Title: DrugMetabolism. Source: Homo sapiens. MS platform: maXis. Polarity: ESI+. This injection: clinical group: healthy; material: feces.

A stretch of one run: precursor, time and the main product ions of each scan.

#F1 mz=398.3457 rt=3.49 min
strong (>30%): 398.3417
medium (5-30%): 337.1052 133.9635 336.9850 298.1270 295.0229 333.1233 341.2379 220.8592
weak (<5%): 177.0684 153.0859 282.1157 237.1619 270.9875 315.2118 356.9824 377.0045 199.0485 372.0663 138.9801 248.9826 255.1421 222.9647 367.7075 362.2664 157.9714 133.9436 361.1963

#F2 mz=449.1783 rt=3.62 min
strong (>30%): 449.1767
medium (5-30%): 447.2773 407.0563 167.0815 149.0556 357.0734 447.2411 211.0490 324.8200 371.1075 81.0662 175.0746 152.0834 392.1861 135.0741 291.1211 319.1980 327.1550 245.0709 323.1214 447.1256
weak (<5%): 230.8938 261.1661 262.1450 333.0672 324.2169 351.2122 249.1409

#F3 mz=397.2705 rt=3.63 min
strong (>30%): 397.2713 337.1047
medium (5-30%): 357.2673 338.1022 377.0146 320.1532 315.9837 350.1927 304.1887 347.1827 366.9845 378.2093 356.9869 201.1500 343.1814 351.0359 110.9705 329.2411 346.0742 115.9605 107.0801 111.0722 99.0389 310.1045 315.2658 359.9921 376.1216 226.0276

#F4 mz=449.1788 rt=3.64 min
strong (>30%): 449.1783
medium (5-30%): 407.0539 149.0602 383.0934 196.0164 381.0582 265.1998 149.0258 211.1472 271.1526 333.0949 410.0521 447.2753 123.1128 341.2473 148.0540 233.0985 245.1574 411.0399 105.0280 308.2182 390.9491 429.3015 297.0831 334.7777 391.1021 396.6697 412.3494

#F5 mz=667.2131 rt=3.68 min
strong (>30%): 353.1023 337.1066
medium (5-30%): 354.1022 338.1244

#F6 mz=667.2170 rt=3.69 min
strong (>30%): 353.1014 337.1034
medium (5-30%): 354.1048 338.1119 416.1434 99.9812 665.4546 619.2787 156.9840 444.9307 525.9975 623.0739 215.1782 267.0520 281.0528 431.2231 463.2125 612.5582 353.1660 352.2185 643.0806 110.0617 401.2755 497.2542 641.9337
weak (<5%): 357.0258 445.9598 646.1663

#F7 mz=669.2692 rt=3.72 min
strong (>30%): 353.1023 337.1052 669.2696
medium (5-30%): 338.1102 354.1019 609.2597 369.2455 429.1920 349.0710 403.0411 456.6992 644.0532 129.0662 251.1728 385.0748 287.1383 362.0371 442.8581 318.0607 365.0668 610.0699 667.4034 463.0942 621.9877 155.0870 356.1182 503.1976 551.0912

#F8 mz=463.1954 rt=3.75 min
strong (>30%): 463.1927
medium (5-30%): 253.0416 240.0687 436.0481 255.1567 423.3282 233.0731 355.1216 383.1741 239.0580 369.6909 246.1559 333.2237 347.1418 369.0982 310.9971 407.3675 383.2248 227.1688 274.1883 274.8510 447.0737
weak (<5%): 296.2600 306.0915 359.2764 461.3368

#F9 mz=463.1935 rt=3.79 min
strong (>30%): 463.1945
medium (5-30%): 262.2585 461.2794 386.0240 137.1360 149.0697 428.9543 436.0482 269.1357 415.0113 261.2141 288.0260 337.0284 347.0995 383.0451 286.1137 93.0691
weak (<5%): 101.0550 460.3048 97.0258 278.1074 352.9128 223.0635 259.1082 347.2366 367.1060 413.0339 263.0824

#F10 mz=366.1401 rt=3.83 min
strong (>30%): 366.1421
medium (5-30%): 364.2166 243.0990 260.0585 229.8599 236.9665 172.1321 219.8596 184.1270 267.1124 362.7905 199.0639 273.0898 340.0890

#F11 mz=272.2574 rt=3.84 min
strong (>30%): 254.2495 272.2614
medium (5-30%): 159.0187 87.0398 255.2556 99.9729 229.2344 254.2247 135.0783 253.2145 152.0799 209.1318 215.0842 266.0186 249.0707

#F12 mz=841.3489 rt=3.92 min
strong (>30%): 841.3436
medium (5-30%): 781.3268 782.3356 145.0989 587.0374 658.9930 304.1574 459.2410 507.2631 559.0340 633.2852 729.0292 795.2128 445.0865 503.3122 735.0863 447.2505 494.9990 512.2433 622.0309 699.0460 263.1325 457.0237 655.2422 778.9688 790.4051 837.4607 199.1088

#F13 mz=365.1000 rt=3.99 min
strong (>30%): 365.1015
medium (5-30%): 211.0882 180.9878 287.0327 343.1409 304.1733 334.9600 237.1340 285.1744 328.1993 251.2029 332.9161 173.0630 200.0253 212.9743 363.2433 243.0851 349.1455 319.9805 142.0030 153.0890 235.1123 237.9887 293.1115 307.0214 331.0117 177.1279 208.1233

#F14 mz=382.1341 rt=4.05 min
strong (>30%): 163.0834 250.1057 335.1759 380.1369 320.0487 311.1192 344.1484 81.0568 283.2390 275.1024 303.2015 179.0818 285.0699 314.0042 337.2684 347.1656 289.0675 325.9410 369.0216 376.9167

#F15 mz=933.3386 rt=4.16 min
strong (>30%): 619.2248 620.2282
medium (5-30%): 621.2271 469.0458 637.2346
weak (<5%): 451.0378

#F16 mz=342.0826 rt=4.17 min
strong (>30%): 105.0301 149.0572 283.0257
medium (5-30%): 342.0826 238.9993 284.0309 265.0155 150.0625 220.9886 212.9831 163.0733 340.1124 281.0334
weak (<5%): 106.0339 266.0208

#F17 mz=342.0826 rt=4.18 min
strong (>30%): 105.0300 283.0268 149.0575
medium (5-30%): 342.0830 265.0123 239.0008 340.1159 284.0248 106.0335 285.0287 281.0343 267.0122 194.9731 150.0595 163.0743
weak (<5%): 237.0107 220.9884 340.0817 266.0136

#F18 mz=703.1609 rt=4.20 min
strong (>30%): 407.0561 409.0562
medium (5-30%): 389.0468 408.0542 391.0438 703.1536 390.0470 427.0648 430.0731 410.0570 149.0580 667.3205
weak (<5%): 389.1952 267.0550 337.0941

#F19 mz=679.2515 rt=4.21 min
strong (>30%): 365.1367 337.1056
medium (5-30%): 366.1416 338.1083
weak (<5%): 677.4143 339.1138 677.4604 622.3670

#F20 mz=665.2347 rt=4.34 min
strong (>30%): 351.1206 337.1024
medium (5-30%): 352.1263 338.1058 337.2333 218.1517 281.0132 565.0658 247.0867 365.8008 435.1475 663.4299 510.7032 351.1756 183.0137
weak (<5%): 558.0117 629.0208 338.0677 607.3926 649.1079 251.1288 440.7001 81.0644 124.1086 227.0644 295.1554 406.0211

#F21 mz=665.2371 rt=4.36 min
strong (>30%): 351.1211 337.1036 352.1214 338.1106
medium (5-30%): 339.1131 353.1216 581.0501 218.1359 644.3633 395.1934 663.3908 620.8879 318.1865 473.7318 643.2376 303.1925 406.1881 622.0403 261.1185 493.2348 571.9321 448.6889 628.9926
weak (<5%): 213.0231 578.8894 621.3525 184.0900 277.1949

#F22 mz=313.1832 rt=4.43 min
strong (>30%): 149.0574
medium (5-30%): 139.0728 216.7490 141.1254 195.1710 253.2000 279.2265 150.0626 209.1035 266.0587 105.0657 293.2148 151.1431 252.2538 277.2134 105.0275 182.9701 153.1283 190.1104 149.0969 294.9908

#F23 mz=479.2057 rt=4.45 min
strong (>30%): 479.2058
medium (5-30%): 339.2884 135.0131 309.3036 149.0575 157.0858 372.0346 155.0074 334.1122 185.1241 372.7412 169.0888 400.1099 409.1403 456.8828 477.2968
weak (<5%): 405.0045 411.3266 444.0867 305.1916 456.9272 141.9576 256.8646 370.0362 277.0739 283.0256 319.1472 137.0568

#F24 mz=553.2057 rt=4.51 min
strong (>30%): 553.2045
medium (5-30%): 149.0581 551.3209 551.5542 551.6454 177.1310 543.4795 241.0288 551.3633
weak (<5%): 282.0238 188.1051 540.2856 150.0533 403.6638 453.5405 545.0018 89.0557 333.0994 422.1322 454.0939 193.0886 255.0912 325.2383 357.2376 337.1089 509.1469 161.1171 375.1042

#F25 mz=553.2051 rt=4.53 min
strong (>30%): 553.2043
medium (5-30%): 551.3190 333.0934 551.6502
weak (<5%): 551.5672 388.2954 177.1077 550.3518 384.2116 551.6122 149.0603 133.0851 113.0579 243.1363 245.1451 550.9886 399.2016 432.1719 262.1266 532.3652 99.9830 425.0730 546.1252 507.3061 97.0877 136.1152 242.1489 415.2354

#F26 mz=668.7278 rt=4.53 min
strong (>30%): 668.7243
medium (5-30%): 667.0648 666.4255 177.1120 133.0844 365.1348 353.1783 661.7316 188.1030 666.3531 666.3024 165.1039 596.4323 97.0579
weak (<5%): 247.2046 210.1109 298.1695 661.5719 85.1011 144.0734 199.1281 601.5714 267.1237 629.4000 166.0891 495.2599 627.3843 287.1058

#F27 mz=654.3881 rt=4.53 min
strong (>30%): 654.3857 337.1053
medium (5-30%): 338.1095 652.3905 652.0397 652.7283 353.1749 652.3238 651.3026 133.0828 335.1609 232.1283 354.1797 651.4242 89.0600 166.0898 355.2278
weak (<5%): 177.1172 615.4105 289.1968 105.0314 651.5723 254.1375 311.2160 407.2018 347.2096 363.1649 291.2307

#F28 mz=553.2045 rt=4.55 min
strong (>30%): 553.2054 551.6553 551.3273
medium (5-30%): 333.0956 388.3072 389.3116
weak (<5%): 451.2369 89.0553 204.1070 550.3279 106.0440 311.2009 146.0909 199.0907 210.1377 539.9756 188.0981 227.2044 287.1449 210.1143 225.1202 549.6506 133.0821 133.9879 224.1656 289.1496 247.1528 289.1902

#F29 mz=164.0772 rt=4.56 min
strong (>30%): 105.0297 164.0781
medium (5-30%): 106.0309

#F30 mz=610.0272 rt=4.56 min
strong (>30%): 610.0234
medium (5-30%): 608.3494 133.0844 608.0242 166.0912 407.2010 155.0982
weak (<5%): 221.1355 177.1075 546.3025 89.0566 163.0773 235.7876 85.0982 248.1287 571.3248 294.8272 355.2272 87.0427 168.1050 188.0991 267.1689 289.1877 247.2030 210.1160 232.1278 291.2311 607.3879

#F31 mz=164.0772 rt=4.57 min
strong (>30%): 105.0296 164.0764
medium (5-30%): 106.0334

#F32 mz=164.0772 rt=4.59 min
strong (>30%): 105.0303 164.0777
medium (5-30%): 106.0341

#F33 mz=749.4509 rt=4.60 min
strong (>30%): 749.4473
medium (5-30%): 747.4714 746.9672 177.1116
weak (<5%): 133.0837 89.0561 746.4348 265.1625 221.1357 144.0771 155.0988 166.0864 131.0674 188.1031 291.2317 247.2072 124.0767 365.1332 335.2668 707.2924 738.9546 199.1236 686.4029 80.0492 451.2263 738.4597 210.1173 178.1161

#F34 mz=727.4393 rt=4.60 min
strong (>30%): 727.4354
medium (5-30%): 725.4582 724.9580 133.0844
weak (<5%): 177.1106 221.1368 89.0545 247.2052 291.2301 199.1230 716.4459 131.0691 243.1482 144.0752 716.9394 724.4182 155.0991 209.1198 381.1034 188.0997 451.2262 469.3568 85.0953 175.0920 265.1668 87.0410 355.7310 219.1233

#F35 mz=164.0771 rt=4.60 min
strong (>30%): 105.0306 164.0771
medium (5-30%): 106.0342

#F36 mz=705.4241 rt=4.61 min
strong (>30%): 365.1360 705.4213
medium (5-30%): 366.1398
weak (<5%): 702.9435

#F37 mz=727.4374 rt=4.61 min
strong (>30%): 727.4344
medium (5-30%): 724.9561 725.4601
weak (<5%): 133.0839 177.1093 89.0549 724.4275 124.0775 221.1384 291.2324 407.2055 127.1458 247.2072 684.3863 166.0911 144.0743 716.4493 716.9377 365.1335 243.1550 188.1015 191.1039 265.1665 725.3472 523.2679 724.2586 232.1298 495.2615

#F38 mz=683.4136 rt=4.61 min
strong (>30%): 683.4086
medium (5-30%): 366.1389 680.9308 365.1367 681.4282
weak (<5%): 133.0833 177.1105 337.1055 338.1084 221.1359 680.3958 291.2321 672.9217 89.0548 265.1661 199.1232 165.0901 247.2022 367.1472 85.0985 188.1011 620.3679 210.1146 146.0939 292.2339 407.2072 248.2066 144.0741

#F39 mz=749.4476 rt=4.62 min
strong (>30%): 749.4468
medium (5-30%): 747.4762 746.9633
weak (<5%): 291.2324 89.0575 133.0855 177.1081 746.4373 221.1360 739.4549 738.4532 495.2637 705.4062 199.1239 287.6836 144.0758 686.4130 117.0871 287.1706 165.0914 311.1964 407.2001 539.3090 247.2049 573.3752 243.1219 713.9011 85.1004

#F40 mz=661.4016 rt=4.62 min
strong (>30%): 661.3952
medium (5-30%): 365.1341
weak (<5%): 658.9149 133.0839 177.1129 659.4200 221.1393 291.2334 87.0403 658.3887 166.0905 155.0977 243.1517 89.0555 247.2028 366.1327 210.1166 124.0809 650.4005 165.0915 265.1677 121.0628 219.1238 335.2570 407.2050 273.2272 248.2045 85.0961

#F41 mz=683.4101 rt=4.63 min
strong (>30%): 683.4079
medium (5-30%): 680.9278 681.4356
weak (<5%): 133.0835 366.1398 177.1105 365.1379 680.3940 247.2038 291.2256 221.1391 166.0882 338.1088 672.9186 199.1293 363.1723 451.2217 620.8659 175.0935 243.1556 155.0925 265.1640 292.2369 85.0966 311.1961 317.2480 539.2871 639.3890

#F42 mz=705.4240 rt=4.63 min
strong (>30%): 705.4204
medium (5-30%): 365.1359 703.4421 702.9390
weak (<5%): 291.2318 133.0818 89.0550 366.1351 177.1093 702.4003 694.4341 247.2045 335.2557 221.1349 155.0964 199.1233 645.3885 321.2359 702.7545 663.3961 188.1059 265.1665 165.0875 210.1176 579.3629 121.0642 363.1818 661.4042

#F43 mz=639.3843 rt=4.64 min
strong (>30%): 639.3829
medium (5-30%): 636.9055
weak (<5%): 133.0815 637.4099 177.1125 636.3745 89.0556 628.8911 291.2330 155.0986 166.0895 188.1015 247.2013 339.1559 165.0898 121.0613 210.1172 243.1512 636.4581 628.4039 144.0711 407.2099 276.1513 232.1309 168.1072 102.0633 333.2200 495.2545

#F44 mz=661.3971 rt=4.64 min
strong (>30%): 661.3951
medium (5-30%): 658.9107
weak (<5%): 659.4144 133.0853 365.1387 144.0735 177.1108 650.3991 89.0542 247.2041 232.1321 291.2274 659.0514 658.3889 166.0896 335.2593 650.9113 495.2594 355.2237 210.1171 595.3564 333.2144 221.1326 246.1850 331.1720 289.1969 658.7194 290.7018

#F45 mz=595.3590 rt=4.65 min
strong (>30%): 595.3564
medium (5-30%): 592.8713
weak (<5%): 177.1111 592.3488 593.3855 133.0821 89.0542 85.0974 291.2298 247.2056 243.1537 584.3459 199.1240 165.0868 209.1167 127.1445 265.1670 87.0408 210.1167 292.2304 584.8666 155.0951 521.2917 178.1184 246.1091 121.0630 166.0864 593.5328

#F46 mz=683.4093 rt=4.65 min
strong (>30%): 683.4092
medium (5-30%): 680.9246 681.4304
weak (<5%): 366.1399 133.0830 365.1383 338.1086 221.1405 672.4220 680.4038 177.1110 199.1218 144.0738 87.0396 337.1103 367.1442 232.1236 243.1544 89.0564 210.1224 291.2351 191.1017 315.1723 339.1515 141.0201 672.9132 127.1468 346.1451

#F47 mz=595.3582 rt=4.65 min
strong (>30%): 595.3565
medium (5-30%): 592.8768 593.3818
weak (<5%): 133.0833 221.1353 177.1115 592.3433 89.0552 291.2261 209.1156 155.0960 584.8706 243.1543 166.0882 584.3640 188.1067 521.2851 532.3138 199.1229 102.0643 121.0605 331.1754 335.2587 309.1978 593.2673 585.3632 87.0367 315.1809

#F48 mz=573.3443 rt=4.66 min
strong (>30%): 573.3428
medium (5-30%): 570.3352
weak (<5%): 571.3674 133.0830 570.8503 89.0571 177.1120 221.1362 243.1498 155.1025 85.0966 165.0898 247.2054 510.7995 562.3578 291.2305 144.0743 146.0894 333.2455 499.2869 166.0867 377.2419 276.1560 102.0685 349.1978 387.2408 571.0084 87.0355

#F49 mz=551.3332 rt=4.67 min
strong (>30%): 551.3297
weak (<5%): 89.0560 549.3301 177.1155 199.1224 540.8505 311.2070 548.3238 276.1530 227.1266 121.0701 495.2670 508.2890 188.1154 243.1408 167.0839 540.3441 407.2025 318.2175 375.2517 497.8289 337.6881 510.2585 144.0752 133.0829 204.1140 291.2338 292.2445

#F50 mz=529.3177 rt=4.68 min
strong (>30%): 529.3171
medium (5-30%): 133.0826
weak (<5%): 89.0557 526.9768 127.1457 527.3155 85.0973 243.1498 526.8124 526.6495 155.1031 188.1028 526.3005 477.4234 149.0886 271.1609 196.0984 407.2387 197.1239 298.1556 157.0799 112.0728 147.0507 477.9722 527.2552 230.1404 412.7493 527.0341

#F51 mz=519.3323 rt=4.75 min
strong (>30%): 517.3721 519.3337
